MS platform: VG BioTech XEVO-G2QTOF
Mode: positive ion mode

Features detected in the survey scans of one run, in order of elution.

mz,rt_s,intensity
332.564,94,1.5e2
664.129,94,1.4e2
428.032,94,1.3e2
170.081,94,3.1e2
190.071,94,2.4e2
123.057,94,1.7e2
143.958,94,1.6e2
172.061,94,1.3e2
256.131,95,4.1e2
206.101,95,2.0e2
308.098,95,1.9e2
332.127,95,1.6e2
85.028,95,1.3e2
146.080,95,4.7e2
247.103,95,1.3e2
142.086,95,3.4e2
128.951,95,2.9e2
275.995,95,1.6e2
317.020,96,1.2e2
308.092,96,3.1e2
198.149,96,1.4e2
228.964,96,1.8e2
123.054,98,1.4e2
186.075,98,1.2e2
138.999,98,3.3e2
201.962,98,1.6e2
172.058,98,1.3e2
130.049,98,6.0e2
129.022,98,2.9e2
135.945,98,2.3e2
291.948,98,2.1e2
381.076,98,1.7e2
113.098,98,1.3e2
332.141,99,3.2e2
186.958,99,2.7e2
211.063,99,2.1e2
160.113,99,1.7e2
186.953,99,3.1e2
182.083,99,1.4e2
182.075,100,1.2e2
344.092,100,3.3e2
188.086,100,1.9e2
127.042,100,1.3e2
159.965,100,1.3e2
333.144,100,1.8e2
138.089,100,1.6e2
144.124,100,1.4e2
241.158,100,2.9e2
202.954,100,1.5e2
190.068,101,1.8e2
172.063,101,2.0e2
291.954,101,1.4e2
146.168,102,1.3e2
333.056,102,1.2e2
148.060,102,3.2e2
96.959,102,1.9e2
115.039,102,1.3e2
128.950,103,3.8e2
143.958,103,1.8e2
110.006,103,1.3e2
198.147,103,2.1e2
202.953,103,2.0e2
85.027,103,1.8e2
113.964,104,2.1e2
133.049,104,1.5e2
292.020,104,3.4e2
308.088,104,2.8e2
145.050,104,2.0e2
244.081,104,1.6e2
172.058,104,1.3e2
111.079,105,2.3e2
101.024,105,2.2e2
321.096,105,1.6e2
170.085,105,1.3e2
142.049,107,6.4e2
376.201,107,4.2e2
165.052,107,3.8e2
158.056,107,3.2e2
204.064,107,2.7e2
278.128,107,1.4e2
149.024,107,1.3e2
406.208,108,6.4e2
203.083,108,5.4e2
93.070,108,5.2e2
158.002,108,1.8e2
146.165,108,4.5e2
418.210,108,3.7e2
188.096,108,1.4e2
188.058,109,2.3e2
308.196,109,2.2e2
141.954,109,2.2e2
480.200,109,1.8e2
103.051,109,1.3e2
416.194,110,5.3e2
142.047,110,2.8e2
632.265,110,2.8e2
167.074,110,2.6e2
251.138,110,2.0e2
186.951,110,1.9e2
307.579,110,1.9e2
